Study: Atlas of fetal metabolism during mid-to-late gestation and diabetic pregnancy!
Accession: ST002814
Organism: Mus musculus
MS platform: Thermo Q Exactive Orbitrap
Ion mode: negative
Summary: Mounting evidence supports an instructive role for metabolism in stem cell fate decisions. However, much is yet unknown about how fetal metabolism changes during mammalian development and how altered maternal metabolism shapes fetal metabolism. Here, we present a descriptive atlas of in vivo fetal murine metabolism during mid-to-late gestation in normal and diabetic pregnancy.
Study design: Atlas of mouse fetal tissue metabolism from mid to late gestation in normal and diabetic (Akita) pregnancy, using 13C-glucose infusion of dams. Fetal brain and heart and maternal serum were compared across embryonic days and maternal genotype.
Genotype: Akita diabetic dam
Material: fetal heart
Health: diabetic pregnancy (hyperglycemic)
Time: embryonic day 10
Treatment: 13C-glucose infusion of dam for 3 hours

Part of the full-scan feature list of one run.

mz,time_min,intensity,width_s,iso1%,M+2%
129.018,6.86,1.4e6,28,5,-
165.040,6.86,1.3e6,37,8,-
178.072,6.86,7.0e5,25,-,-
223.068,6.86,6.5e5,15,-,-
127.025,6.86,3.9e5,19,-,-
239.004,6.86,3.9e5,16,-,-
318.096,6.91,2.5e7,18,17,32
208.934,6.91,5.2e6,18,-,-
157.036,6.91,4.0e6,15,8,-
324.116,6.91,2.8e6,18,4,31
245.043,6.91,2.8e6,32,13,25
210.931,6.91,2.1e6,18,-,-
246.057,6.91,1.4e6,28,7,50
321.106,6.91,1.1e6,18,20,35
286.912,6.91,8.4e5,15,-,-
92.927,6.91,8.3e5,21,-,-
285.046,6.91,7.2e5,15,-,-
330.919,6.91,7.1e5,15,23,41
322.100,6.91,6.9e5,18,-,-
94.924,6.91,6.8e5,21,-,-
193.013,6.91,6.1e5,15,-,-
422.070,6.91,4.9e5,12,25,34
209.934,6.91,4.9e5,18,-,-
156.042,6.91,4.1e5,15,-,-
288.909,6.91,4.0e5,15,-,-
312.909,6.91,4.0e5,15,29,49
286.124,6.91,3.8e5,15,-,-
96.969,6.97,2.6e7,24,1,37
118.050,6.97,1.1e7,12,4,-
280.104,6.97,3.1e6,15,18,6
275.054,6.97,1.6e6,22,11,34
308.099,6.97,8.2e5,16,16,-
182.049,6.97,7.2e5,18,-,-
250.093,6.97,6.8e5,15,21,-
257.055,6.97,4.7e5,15,-,-
286.070,6.97,4.0e5,12,17,26
78.918,7.02,8.3e5,25,-,-
133.051,7.02,6.1e5,28,-,-
319.006,7.02,4.8e5,18,23,60
215.033,7.07,5.0e7,31,13,34
221.053,7.07,6.3e6,28,-,-
258.983,7.07,3.0e6,15,14,104
218.042,7.07,2.0e6,31,-,-
223.050,7.07,2.0e6,31,-,-
219.036,7.07,1.0e6,31,-,-
220.040,7.07,7.8e5,28,-,-
267.001,7.07,4.0e5,15,-,-
265.003,7.07,3.9e5,15,-,-
195.051,7.12,2.2e7,22,7,1
115.003,7.12,1.9e6,37,4,-
292.073,7.17,1.9e6,16,9,34
242.080,7.17,7.0e5,19,-,-
171.006,7.22,1.6e6,19,3,-
381.072,7.22,8.6e5,22,13,-
383.100,7.22,8.5e5,25,20,10
190.032,7.22,6.2e5,19,14,-
88.039,7.28,4.6e6,22,4,2
205.035,7.28,7.3e5,22,12,6
381.110,7.28,5.5e5,16,-,-
181.965,7.28,4.7e5,12,-,-
155.009,7.28,4.2e5,22,-,-
124.006,7.33,3.9e7,9,-,-
130.061,7.33,2.0e6,22,4,-
89.023,7.33,1.8e6,41,7,3
71.013,7.33,4.7e5,37,-,-
179.056,7.38,1.6e6,28,13,6
367.105,7.38,1.6e6,25,26,19
113.023,7.38,9.6e5,28,11,7
271.004,7.38,9.3e5,41,4,-
101.023,7.38,8.4e5,34,11,-
366.109,7.38,4.4e5,25,-,-
373.126,7.38,4.1e5,25,16,-
124.021,7.43,1.2e6,16,3,5
119.034,7.43,6.1e5,34,10,-
124.043,7.43,5.8e5,25,-,-
124.025,7.43,4.1e5,25,-,-
124.016,7.43,3.8e5,25,-,-
304.071,7.48,6.2e6,22,16,4
123.992,7.48,1.2e6,16,-,-
310.091,7.48,7.9e5,22,-,-
123.969,7.48,5.8e5,16,-,-
123.987,7.48,5.1e5,13,-,-
124.012,7.48,3.8e5,25,-,-
124.006,7.54,1.4e8,22,0,5
249.022,7.54,1.0e7,25,4,9
125.010,7.54,2.9e6,25,-,-
499.052,7.54,1.4e6,25,13,18
125.006,7.54,9.2e5,25,4,14
79.956,7.54,8.4e5,25,-,-
624.066,7.54,5.9e5,22,15,25
288.076,7.54,5.0e5,22,16,-
749.081,7.54,4.2e5,19,22,30
125.003,7.54,3.9e5,25,10,-
108.011,7.59,1.5e6,22,-,-
124.002,7.59,8.8e5,25,-,-
325.125,7.59,6.8e5,22,22,13
145.061,7.64,1.6e7,22,8,3
346.056,7.64,3.7e6,22,14,4
662.102,7.64,1.8e6,22,27,9
471.071,7.64,6.2e5,22,18,-
270.066,7.64,6.2e5,25,18,10
270.077,7.64,5.1e5,22,13,12
127.050,7.64,4.0e5,22,8,-
165.019,7.69,1.0e7,25,8,-
131.045,7.75,3.9e6,22,4,-
154.061,7.75,1.9e6,41,6,-
466.124,7.75,1.0e6,19,17,-
341.109,7.80,9.8e5,19,13,-
218.067,7.80,8.7e5,19,15,7
411.075,7.85,6.5e5,19,20,9
431.091,7.85,5.5e5,19,12,9
146.045,7.96,1.8e7,9,14,-
306.077,7.96,2.8e6,25,-,-
263.009,7.96,2.5e6,19,5,1
231.062,7.96,9.8e5,19,10,3
131.000,7.96,7.2e5,19,-,-
286.061,8.01,2.7e7,22,16,8
292.081,8.01,3.4e6,22,2,5
166.017,8.01,1.7e6,22,6,13
188.056,8.01,1.4e6,22,9,3
289.071,8.01,1.2e6,22,18,22
261.073,8.01,1.1e6,18,12,5
214.048,8.06,1.9e6,21,5,1
104.034,8.06,1.9e6,21,6,2
469.126,8.06,6.1e5,18,20,8
146.045,8.11,5.8e7,15,14,8
128.034,8.11,2.2e6,22,13,7
102.055,8.11,1.2e6,18,15,5
156.029,8.11,5.3e5,22,7,-
244.059,8.16,9.2e6,19,7,2
96.969,8.16,6.5e6,22,-,-
182.058,8.16,2.0e6,19,5,-
329.112,8.16,9.3e5,19,23,10
110.984,8.16,8.6e5,22,-,-
78.958,8.16,5.3e5,16,-,-
146.040,8.16,4.7e5,16,-,-
122.984,8.16,4.4e5,22,-,-
146.064,8.16,4.0e5,19,-,-
134.046,8.16,3.9e5,22,-,-
174.040,8.26,1.9e7,19,9,2
132.029,8.32,2.9e7,19,13,6
160.061,8.32,2.5e6,19,6,-
115.003,8.32,5.3e5,25,11,-
88.039,8.32,4.5e5,22,9,-
161.045,8.37,1.1e6,47,6,-
159.029,8.37,6.2e5,26,7,-
131.034,8.37,4.1e5,26,15,-
171.006,8.48,1.3e6,16,7,-
80.974,8.53,6.6e5,20,-,-
274.105,8.53,5.5e5,20,13,-
191.019,8.59,9.5e6,33,7,1
147.029,8.59,6.2e6,39,5,1
209.030,8.59,4.2e6,30,6,5
129.018,8.59,4.0e6,33,5,1
87.008,8.59,6.0e5,33,3,-
111.008,8.59,3.9e5,33,7,-
401.058,8.64,1.7e6,20,13,3
419.068,8.64,1.3e6,20,13,30
383.047,8.64,8.9e5,23,13,3
323.029,8.64,7.9e5,20,17,8
166.014,8.64,5.4e5,39,9,-
210.028,8.70,5.6e6,20,4,1
606.075,8.70,4.4e6,17,27,14
175.024,8.70,6.9e5,27,14,6
302.534,8.70,5.8e5,20,28,-
78.958,8.70,5.2e5,17,-,-
192.018,8.70,3.9e5,20,-,-
117.018,8.75,2.2e6,17,6,-
361.018,8.75,8.6e5,17,15,-
168.990,8.75,8.0e5,20,8,-
379.029,8.75,6.1e5,17,14,-
298.024,8.75,5.7e5,40,10,-
426.023,8.75,5.7e5,20,14,6
316.035,8.75,4.7e5,30,9,-
281.031,8.92,1.4e6,13,-,-
303.013,8.92,4.1e5,13,-,-
140.011,8.98,1.1e7,20,2,1
145.013,8.98,4.4e6,17,12,7
101.023,8.98,1.0e6,17,12,3
161.008,8.98,9.9e5,20,6,-
237.989,9.03,1.4e6,17,-,-
307.008,9.03,4.6e5,13,-,-
78.958,9.08,3.5e6,10,-,-
103.003,9.08,1.1e6,20,3,-
288.997,9.08,4.6e5,13,-,-
531.920,9.08,4.0e5,14,-,-
96.994,9.08,3.8e5,27,-,-
96.979,9.14,5.3e5,24,-,-
179.056,9.14,4.5e5,23,9,-
194.946,9.20,4.4e7,24,0,2
292.924,9.20,2.3e7,24,0,2
176.935,9.20,1.0e7,24,0,1
78.958,9.20,5.1e6,24,-,-
390.901,9.20,4.8e6,24,1,3
512.823,9.20,2.9e6,27,6,5
488.878,9.20,1.2e6,24,-,-
414.846,9.20,8.9e5,27,6,-
96.958,9.20,6.1e5,17,-,-
115.003,9.20,5.2e5,14,-,-
98.973,9.20,5.0e5,24,-,-
